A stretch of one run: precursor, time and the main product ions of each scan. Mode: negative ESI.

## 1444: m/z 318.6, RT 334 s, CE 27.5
- 298.5,100
- 297.5,53
- 299.4,50
- 273.0,17
- 141.3,6
- 318.9,4
- 113.0,4
- 275.4,4
- 286.2,3

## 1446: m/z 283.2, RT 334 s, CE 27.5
- 283.3,100
- 265.3,71
- 266.3,16
- 264.4,10
- 211.2,7
- 199.1,6
- 187.3,5
- 135.1,5
- 239.2,5
- 189.1,4
- 227.3,4
- 174.2,4
- 161.1,4
- 155.0,3
- 238.2,3
- 263.4,3
- 226.1,3

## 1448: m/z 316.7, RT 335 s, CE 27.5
- 297.5,100
- 296.8,51
- 203.1,7
- 298.5,6

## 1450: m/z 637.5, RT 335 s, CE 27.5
- 318.6,100
- 317.5,80
- 505.4,48
- 506.4,30

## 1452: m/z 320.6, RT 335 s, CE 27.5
- 299.6,100
- 300.4,17
- 275.9,10
- 203.2,4
- 279.3,3

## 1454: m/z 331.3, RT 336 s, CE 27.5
- 313.3,100
- 314.2,22
- 331.3,5

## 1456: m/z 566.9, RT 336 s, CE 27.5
- 535.6,100
- 336.3,60
- 364.4,59
- 534.3,58
- 519.6,44
- 311.2,43
- 339.3,40
- 549.0,35
- 365.5,35
- 549.6,34
- 518.7,34
- 352.1,32
- 547.9,28
- 477.3,25
- 340.4,21
- 381.1,20
- 522.7,18
- 511.5,18
- 475.3,16
- 283.3,15
- 337.4,13
- 566.6,11
- 295.2,10
- 353.3,10
- 367.4,10
- 509.2,10
- 524.9,9
- 293.5,9

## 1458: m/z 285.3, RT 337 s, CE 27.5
- 266.3,100
- 285.3,24
- 267.2,16
- 265.7,9
- 227.1,5
- 161.2,3

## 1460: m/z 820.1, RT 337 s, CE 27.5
- 699.4,100
- 671.6,50
- 758.4,50
- 673.5,26
- 672.5,14
- 743.5,14
- 700.5,13
- 670.5,8
- 744.6,7
- 742.8,6
- 697.7,6
- 657.6,5
- 745.6,5
- 377.2,5
- 419.1,4
- 741.6,3
- 539.2,3

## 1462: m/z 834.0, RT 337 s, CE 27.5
- 700.6,100
- 742.7,89
- 701.7,38
- 743.7,37
- 699.6,30
- 741.6,16
- 744.7,10
- 702.6,10
- 671.6,8
- 552.2,5
- 553.3,4
- 389.3,3

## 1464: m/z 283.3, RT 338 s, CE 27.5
- 283.3,100
- 265.2,62
- 266.3,5
- 263.2,5
- 163.0,4
- 254.2,3
- 174.3,2

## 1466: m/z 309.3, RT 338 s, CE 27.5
- 291.3,100
- 309.4,82
- 281.2,32
- 292.4,31
- 276.2,14
- 265.4,14
- 253.5,9
- 209.2,8
- 135.1,8
- 196.3,7
- 217.3,7
- 221.1,7
- 212.2,7
- 169.2,6
- 235.3,5
- 207.1,5
- 141.1,5
- 213.2,4
- 245.4,4
- 280.1,4
- 219.2,4
- 108.9,4
- 266.3,3
- 293.3,3
- 225.2,3
- 251.0,3

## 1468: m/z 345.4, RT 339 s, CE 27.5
- 313.3,100
- 314.3,22
- 331.2,5

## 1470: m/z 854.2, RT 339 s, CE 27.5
- 553.4,100
- 391.3,47
- 255.2,37
- 571.2,23
- 792.6,20
- 599.3,18
- 301.3,12
- 297.1,8
- 437.2,8
- 733.5,7
- 257.3,5
- 241.1,4
- 707.5,4
- 791.6,4
- 794.2,3

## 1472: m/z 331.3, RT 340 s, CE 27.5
- 313.3,100
- 314.3,22
- 331.3,5

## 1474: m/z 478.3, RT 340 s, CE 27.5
- 281.3,100

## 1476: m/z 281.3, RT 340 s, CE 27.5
- 263.3,100
- 281.3,84
- 262.4,49
- 248.1,15
- 264.4,11
- 237.9,7
- 183.0,7
- 237.1,5
- 123.0,5
- 222.0,4
- 225.2,4
- 261.1,4
- 197.0,3
- 265.3,3
- 249.2,3
- 125.0,3
- 190.2,3
- 94.8,3

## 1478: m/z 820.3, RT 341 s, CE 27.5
- 699.5,100
- 758.5,52
- 673.5,23
- 743.4,17
- 700.4,17
- 671.6,6
- 419.4,5
- 672.8,4

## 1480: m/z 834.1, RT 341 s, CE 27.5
- 700.7,100
- 742.7,78
- 743.7,39
- 701.6,38
- 699.6,21
- 741.8,19
- 553.3,14
- 671.5,12
- 554.3,10
- 391.2,10
- 702.7,9
- 744.7,8
- 255.3,6
- 392.2,5
- 241.0,4
- 278.6,3
- 670.6,3
- 555.2,3
- 256.3,3

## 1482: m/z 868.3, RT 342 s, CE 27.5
- 511.3,100
- 792.4,45
- 567.3,44
- 849.0,39
- 832.5,35
- 851.6,34
- 835.7,33
- 831.4,32
- 512.1,28
- 809.4,24
- 827.0,24
- 804.5,24
- 795.6,23
- 720.1,22
- 745.6,21
- 825.6,19
- 808.5,18
- 779.5,18
- 822.3,18
- 452.3,17
- 570.1,16
- 568.1,16
- 503.4,15
- 793.9,14
- 784.0,14
- 705.8,12
- 670.6,12
- 834.7,11

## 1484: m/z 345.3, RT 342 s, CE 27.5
- 313.3,100
- 314.2,20
- 331.3,5

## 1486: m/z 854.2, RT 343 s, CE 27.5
- 553.4,100
- 575.3,60
- 792.5,21
- 255.4,20
- 391.2,16
- 778.5,10
- 571.5,9
- 554.4,9
- 598.9,7
- 790.4,7
- 707.6,7
- 779.8,6
- 794.6,6
- 279.1,6
- 576.3,5
- 690.6,5
- 409.0,5
- 577.4,5
- 803.3,4
- 297.1,4

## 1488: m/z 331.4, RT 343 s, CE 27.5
- 313.3,100
- 314.2,13

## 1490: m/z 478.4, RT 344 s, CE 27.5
- 281.2,100
- 282.2,6

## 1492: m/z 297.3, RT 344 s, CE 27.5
- 279.1,100
- 297.3,56
- 281.1,41
- 183.1,26
- 280.2,16
- 282.2,15
- 294.5,14
- 171.1,13
- 251.2,13
- 255.1,13
- 266.2,11
- 250.6,10
- 236.8,9
- 183.9,8
- 253.3,7
- 187.2,7
- 268.6,7
- 265.4,6
- 202.4,5
- 240.0,5
- 292.2,4
- 175.1,4
- 239.0,4
- 179.1,4
- 264.1,4
- 163.1,3
- 197.1,3
- 213.3,3

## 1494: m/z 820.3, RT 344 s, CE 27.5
- 699.5,100
- 758.5,52
- 673.4,26
- 700.4,15
- 743.5,14
- 419.2,4

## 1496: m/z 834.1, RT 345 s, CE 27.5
- 700.6,100
- 742.7,97
- 699.9,34
- 701.6,31
- 743.7,28
- 554.3,20
- 741.7,17
- 553.3,15
- 391.2,12
- 702.7,12
- 744.7,11
- 392.4,8
- 255.3,8
- 671.6,6
- 576.5,5
- 572.5,5
- 256.3,4
- 241.1,4

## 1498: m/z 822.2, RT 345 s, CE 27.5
- 699.5,100
- 700.5,56
- 758.5,51
- 673.4,25
- 759.5,20
- 743.4,15
- 674.5,12
- 701.5,7
- 744.4,7
- 419.1,4

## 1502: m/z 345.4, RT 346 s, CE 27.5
- 313.3,100
- 314.3,15

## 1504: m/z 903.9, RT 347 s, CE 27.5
- 903.7,100
- 770.7,46
- 769.7,14
- 771.9,13
- 756.8,13
- 893.2,12
- 888.6,11
- 887.7,9
- 601.4,8
- 826.5,7
- 743.8,7
- 858.5,6
- 740.9,5
- 755.0,5
- 684.6,5
- 281.3,5
- 742.7,5
- 592.2,4
- 864.1,4
- 810.8,4
- 708.3,4
- 799.6,4
- 840.8,4
- 832.4,3
- 577.0,3
- 721.1,3
- 722.4,3
- 792.2,3

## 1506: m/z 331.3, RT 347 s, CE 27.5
- 313.4,100
- 314.3,17
- 331.3,3

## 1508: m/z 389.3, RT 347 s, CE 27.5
- 297.3,100
- 315.2,80

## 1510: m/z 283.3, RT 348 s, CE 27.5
- 265.1,100
- 174.0,76
- 199.1,39
- 187.1,27
- 266.2,21
- 135.0,19
- 263.3,15
- 82.9,13
- 163.1,10
- 189.2,10
- 159.2,10
- 161.1,10
- 173.1,9
- 109.0,8
- 175.1,8
- 185.1,7
- 283.4,7
- 200.2,6
- 255.1,6
- 155.1,6
- 227.2,6
- 281.2,6
- 179.3,5
- 203.1,4
- 122.9,4
- 81.0,4
- 229.2,4
- 214.1,4

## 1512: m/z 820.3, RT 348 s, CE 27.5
- 699.5,100
- 758.6,47
- 673.4,22
- 743.4,17
- 700.5,14
- 419.3,4

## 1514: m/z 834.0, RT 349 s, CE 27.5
- 742.7,100
- 700.7,87
- 701.6,33
- 699.6,24
- 743.7,22
- 741.8,22
- 702.7,13
- 744.6,10
- 554.3,5
- 553.3,5
- 391.2,4

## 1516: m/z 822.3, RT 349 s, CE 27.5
- 699.5,100
- 700.5,50
- 758.5,45
- 673.4,22
- 759.5,21
- 743.4,14
- 674.5,9
- 744.4,7
- 701.4,6
- 419.3,4

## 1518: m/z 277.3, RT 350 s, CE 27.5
- 233.2,100
- 259.2,35
- 179.1,7
- 257.2,4
- 275.4,4

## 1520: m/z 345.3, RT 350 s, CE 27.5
- 313.3,100
- 314.3,16
- 331.2,4

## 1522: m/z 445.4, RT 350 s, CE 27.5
- 313.3,100
- 415.4,32
- 314.3,21
- 427.4,13
- 416.4,11
- 191.0,10
- 295.4,5
- 428.3,4
- 331.4,3

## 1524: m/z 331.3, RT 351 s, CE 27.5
- 313.3,100
- 314.2,17
- 331.3,3

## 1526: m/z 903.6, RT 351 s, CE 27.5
- 903.7,100
- 769.7,73
- 770.8,46
- 887.6,18
- 888.6,18
- 814.3,14
- 886.8,11
- 826.1,11
- 771.8,7
- 740.2,7
- 893.4,6
- 742.6,6
- 891.0,6
- 282.3,6
- 883.7,5
- 840.3,4
- 767.8,4
- 832.0,4
- 756.7,4
- 600.2,4
- 846.3,4
- 579.5,3
- 823.2,3
- 646.6,3
- 281.2,3
- 628.1,3
- 629.4,3
- 599.1,3

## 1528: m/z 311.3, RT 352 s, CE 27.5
- 293.2,100
- 311.3,37
- 182.9,20
- 294.3,18
- 171.0,6
- 279.1,5
- 225.1,4
- 249.3,4
- 184.0,4

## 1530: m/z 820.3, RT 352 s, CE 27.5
- 699.5,100
- 758.5,51
- 673.4,27
- 743.3,18
- 700.5,18
- 419.2,3

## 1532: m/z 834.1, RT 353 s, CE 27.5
- 700.6,100
- 742.7,92
- 699.7,30
- 743.7,28
- 701.8,28
- 741.7,15
- 702.7,12
- 744.7,11

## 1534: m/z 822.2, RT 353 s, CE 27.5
- 699.6,100
- 700.5,57
- 758.6,52
- 673.4,30
- 759.5,22
- 743.4,14
- 674.5,14
- 744.4,9
- 701.5,7
- 419.2,4

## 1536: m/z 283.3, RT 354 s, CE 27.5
- 283.2,100
- 265.3,65
- 174.0,30
- 266.3,19
- 135.1,10
- 264.2,10
- 187.1,8
- 239.3,8
- 211.2,6
- 254.7,6
- 199.8,6
- 163.1,5
- 163.8,4
- 169.1,4
- 209.4,4
- 198.9,4
- 109.1,4
- 213.5,4
- 253.3,3
- 189.2,3
- 82.8,3
- 227.0,3
- 158.9,2
- 155.1,2

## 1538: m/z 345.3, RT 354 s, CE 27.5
- 313.2,100
- 314.2,23
- 331.2,6

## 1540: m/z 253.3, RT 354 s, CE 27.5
- 253.3,100
- 235.2,20
- 236.1,5
- 234.5,2
- 165.2,1
- 110.9,1
- 211.3,1
- 239.0,1
- 179.1,1
- 209.2,1

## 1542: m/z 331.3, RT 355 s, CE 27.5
- 313.4,100
- 314.3,16
- 331.3,3

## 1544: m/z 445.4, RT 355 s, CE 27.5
- 313.2,100
- 415.3,33
- 314.2,22
- 416.4,12
- 427.4,12
- 191.0,10
- 295.2,5
- 428.4,5
- 331.3,3

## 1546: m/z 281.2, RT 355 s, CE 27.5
- 281.3,100
- 263.2,67
- 262.2,46
- 264.1,22
- 237.2,12
- 248.2,10
- 249.2,9
- 253.2,9
- 209.4,7
- 236.3,7
- 83.2,5
- 189.2,4
- 151.4,4
- 251.0,4
- 113.0,4
- 225.3,3
- 146.0,3
- 155.0,3
- 265.5,3
- 234.2,3
- 206.1,2
- 267.1,2

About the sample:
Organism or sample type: Rattus norvegicus
Acquired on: Thermo Q Exactive Orbitrap
Preparation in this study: Brain hemisphere flash frozen in liquid nitrogen; reversed phase ACE Excel 2 C18-PFP column (100 x 2.1 mm, 2 um); Thermo Q Exactive Orbitrap, positive and negative modes.
Method: negative mode, reversed phase C18-PFP
Material: brain tissue
This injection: chromatography: Reversed phase; ACE Excel 2 C18-PFP (100 x 2.1mm, 2um)
Title: Cocaine administration and withdrawal
